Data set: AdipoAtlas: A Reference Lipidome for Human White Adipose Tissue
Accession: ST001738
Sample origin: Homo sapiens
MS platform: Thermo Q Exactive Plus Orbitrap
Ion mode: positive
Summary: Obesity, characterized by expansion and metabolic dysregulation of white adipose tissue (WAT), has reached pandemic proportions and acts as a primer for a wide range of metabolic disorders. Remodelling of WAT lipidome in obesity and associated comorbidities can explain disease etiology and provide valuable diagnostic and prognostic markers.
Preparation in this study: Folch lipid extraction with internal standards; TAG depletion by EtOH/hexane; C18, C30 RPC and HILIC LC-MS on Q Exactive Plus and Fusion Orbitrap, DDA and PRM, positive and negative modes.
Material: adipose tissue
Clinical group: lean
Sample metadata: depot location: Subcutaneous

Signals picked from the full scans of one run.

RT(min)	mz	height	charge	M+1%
32.77	118.087	1.8e6	-	-
32.80	159.030	1.8e6	-	-
32.83	214.084	2.6e6	-	-
32.83	199.189	1.9e6	-	-
32.85	1194.042	1.7e6	1	83
32.86	103.956	3.6e6	-	-
32.87	100.076	4.1e6	-	-
32.87	214.095	2.0e6	-	-
32.88	146.980	6.3e6	-	-
32.88	145.017	1.9e6	-	-
32.88	159.030	1.7e6	1	5
32.90	144.982	1.4e7	-	-
32.96	141.000	7.6e6	-	-
32.98	214.095	2.0e6	-	-
32.98	199.189	2.0e6	-	-
32.98	118.087	1.7e6	-	-
33.01	149.023	3.5e6	-	-
33.01	214.084	2.6e6	-	-
33.03	199.189	1.9e6	1	8
33.06	149.023	3.5e6	-	-
33.08	158.027	2.6e7	-	-
33.08	141.000	7.5e6	-	-
33.08	103.956	3.3e6	1	4
33.09	149.023	3.4e6	-	-
33.11	159.030	1.6e6	-	-
33.16	164.013	1.8e6	-	-
33.17	199.189	2.0e6	1	7
33.20	214.085	2.3e6	-	-
33.20	177.055	2.2e6	-	-
33.20	144.982	1.4e7	-	-
33.24	214.085	2.3e6	-	-
33.27	100.076	4.0e6	-	-
33.27	216.085	1.4e7	-	-
33.28	158.027	2.6e7	-	-
33.28	149.023	3.3e6	-	-
33.29	103.956	4.1e6	-	-
33.29	118.087	1.6e6	-	-
33.32	100.076	3.8e6	-	-
33.33	145.017	2.1e6	-	-
33.35	100.076	4.0e6	-	-
33.36	144.982	1.4e7	-	-
33.36	149.023	3.4e6	-	-
33.37	103.956	3.7e6	-	-
33.39	214.095	2.6e6	-	-
33.39	159.030	1.6e6	-	-
33.40	214.085	2.2e6	-	-
33.40	164.013	1.6e6	-	-
33.41	103.956	3.3e6	-	-
33.42	149.023	3.2e6	-	-
33.43	141.000	8.0e6	-	-
33.44	214.085	2.3e6	-	-
33.47	103.956	3.6e6	-	-
33.47	164.013	1.8e6	-	-
33.48	105.954	1.7e6	-	-
33.49	214.085	2.3e6	-	-
33.50	149.023	3.2e6	-	-
33.54	141.000	8.1e6	-	-
33.55	158.027	2.7e7	-	-
33.55	103.956	3.7e6	-	-
33.55	149.023	3.4e6	-	-
33.55	199.189	2.1e6	1	8
33.57	144.982	1.4e7	-	-
33.57	214.084	2.3e6	-	-
33.58	103.956	3.8e6	-	-
33.65	149.023	3.4e6	-	-
33.65	164.013	1.8e6	-	-
33.67	159.030	1.8e6	-	-
33.68	149.023	3.2e6	-	-
33.68	214.085	2.4e6	-	-
33.70	214.095	1.9e6	-	-
33.72	149.023	3.3e6	-	-
33.73	214.085	2.6e6	-	-
33.76	149.023	3.3e6	-	-
33.77	158.027	2.7e7	-	-
33.77	105.954	1.7e6	-	-
33.77	118.087	1.7e6	-	-
33.78	144.982	1.4e7	-	-
33.79	216.086	1.4e7	-	-
33.81	164.013	1.8e6	-	-
33.82	177.055	2.1e6	-	-
33.84	214.085	2.5e6	-	-
33.88	158.027	2.5e7	-	-
33.88	105.954	1.7e6	-	-
33.90	144.982	1.4e7	-	-
33.90	214.085	2.4e6	-	-
33.92	212.074	2.2e6	-	-
33.94	158.027	2.6e7	-	-
33.94	216.085	1.4e7	-	-
33.94	141.000	8.0e6	-	-
33.95	226.952	5.1e6	-	-
33.97	149.023	3.5e6	-	-
33.99	103.956	3.9e6	-	-
33.99	105.954	1.7e6	-	-
34.01	145.017	2.2e6	-	-
34.01	214.095	2.1e6	-	-
34.02	158.027	2.6e7	-	-
34.03	125.986	1.6e6	-	-
34.03	144.982	1.3e7	-	-
34.03	159.011	2.7e6	-	-
34.04	198.185	1.5e7	-	-
